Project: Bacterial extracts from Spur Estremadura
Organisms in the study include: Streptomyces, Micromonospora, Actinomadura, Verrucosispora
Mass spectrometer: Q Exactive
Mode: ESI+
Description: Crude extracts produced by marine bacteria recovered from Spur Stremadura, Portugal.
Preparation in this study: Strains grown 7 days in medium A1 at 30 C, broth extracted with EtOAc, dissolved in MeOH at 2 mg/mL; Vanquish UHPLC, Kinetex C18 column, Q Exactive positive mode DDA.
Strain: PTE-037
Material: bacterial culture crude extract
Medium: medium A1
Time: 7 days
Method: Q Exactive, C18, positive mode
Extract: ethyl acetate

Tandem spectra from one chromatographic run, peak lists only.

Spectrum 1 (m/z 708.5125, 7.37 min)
| m/z | rel. int. |
|---|---|
| 495.2660 | 100 |
| 607.3895 | 68 |
| 551.3278 | 58 |
| 439.2032 | 55 |
| 663.4534 | 53 |
| 383.1387 | 28 |
| 327.0766 | 8 |
| 81.0703 | 7 |
| 209.1526 | 7 |
| 640.9108 | 5 |
| 256.0932 | 5 |
| 116.8737 | 5 |
| 91.9497 | 5 |
| 101.9614 | 4 |
| 324.0768 | 4 |
| 166.1204 | 4 |
| 113.8826 | 4 |

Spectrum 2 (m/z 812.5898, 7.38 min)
| m/z | rel. int. |
|---|---|
| 149.0234 | 100 |
| 167.0338 | 18 |
| 85.1017 | 14 |
| 205.0862 | 5 |

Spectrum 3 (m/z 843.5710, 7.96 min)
| m/z | rel. int. |
|---|---|
| 439.2818 | 100 |
| 427.2816 | 76 |
| 315.1565 | 14 |
| 85.1018 | 3 |

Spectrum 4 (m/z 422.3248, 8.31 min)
| m/z | rel. int. |
|---|---|
| 150.0267 | 100 |
| 151.0282 | 96 |
| 149.0234 | 88 |
| 85.1017 | 74 |
| 86.1050 | 42 |
| 152.0311 | 32 |
| 87.1083 | 10 |
| 169.0387 | 4 |
| 128.1516 | 4 |
| 127.1481 | 4 |
| 167.0336 | 3 |

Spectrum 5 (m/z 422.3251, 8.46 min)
| m/z | rel. int. |
|---|---|
| 150.0266 | 100 |
| 151.0282 | 91 |
| 149.0233 | 81 |
| 152.0310 | 33 |
| 85.1017 | 33 |
| 86.1050 | 19 |
| 87.1083 | 4 |

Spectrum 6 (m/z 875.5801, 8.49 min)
| m/z | rel. int. |
|---|---|
| 457.2699 | 100 |
| 456.3168 | 20 |
| 442.3001 | 17 |
| 455.3121 | 15 |
| 457.3256 | 12 |
| 441.2970 | 9 |
| 443.3026 | 9 |
| 457.2105 | 8 |
| 820.2393 | 5 |
| 96.9163 | 5 |
| 158.0810 | 4 |

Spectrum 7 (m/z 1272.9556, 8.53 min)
| m/z | rel. int. |
|---|---|
| 149.0234 | 100 |
| 85.1017 | 17 |
| 150.0266 | 12 |
| 275.1640 | 8 |
| 419.3155 | 7 |
| 127.1482 | 5 |
| 420.3192 | 3 |
